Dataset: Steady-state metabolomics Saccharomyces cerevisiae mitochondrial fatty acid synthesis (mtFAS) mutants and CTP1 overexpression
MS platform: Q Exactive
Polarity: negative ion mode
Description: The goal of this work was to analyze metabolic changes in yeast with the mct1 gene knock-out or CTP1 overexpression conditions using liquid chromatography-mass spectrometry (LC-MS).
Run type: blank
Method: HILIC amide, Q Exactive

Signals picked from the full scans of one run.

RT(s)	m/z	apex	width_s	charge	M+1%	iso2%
390	117.046	1.1e6	6	-	-	-
390	149.036	9.2e5	7	-	-	-
390	232.120	6.5e5	6	-	-	-
390	162.068	3.4e6	11	-	-	-
390	189.078	3.2e6	11	-	-	-
390	95.025	3.2e6	12	-	-	-
390	133.041	3.1e6	12	-	-	-
390	123.057	3.1e6	12	-	-	-
390	160.052	3.0e6	12	-	-	-
390	212.094	2.7e6	11	-	-	-
390	82.030	2.7e6	2	-	-	-
390	121.041	2.4e6	12	-	-	-
390	214.074	2.3e6	12	-	-	-
390	191.094	2.0e6	10	-	-	-
390	174.067	2.0e6	11	-	-	-
390	115.031	1.9e6	11	-	-	-
390	201.078	1.9e6	12	-	-	-
390	158.073	1.8e6	11	-	-	-
390	81.046	1.8e6	10	-	-	-
390	135.057	1.6e6	11	-	-	-
390	151.052	1.5e6	12	-	-	-
390	204.089	1.5e6	10	-	-	-
390	199.063	1.4e6	11	-	-	-
390	230.105	1.3e6	12	-	-	-
390	205.073	1.3e6	12	-	-	-
390	240.089	1.3e6	5	-	-	-
390	215.094	1.3e6	10	-	-	-
390	172.071	1.1e6	11	-	-	-
390	242.105	1.1e6	11	-	-	-
390	178.062	1.0e6	12	-	-	-
390	149.083	9.9e5	6	-	-	-
390	213.078	9.8e5	11	-	-	-
390	226.110	8.7e5	12	-	-	-
390	217.073	8.2e5	12	-	-	-
390	190.062	7.7e5	7	-	-	-
390	244.084	7.5e5	9	-	-	-
390	192.078	7.1e5	11	-	-	-
390	193.073	6.9e5	7	-	-	-
390	227.094	6.8e5	4	-	-	-
390	134.040	6.7e5	6	-	-	-
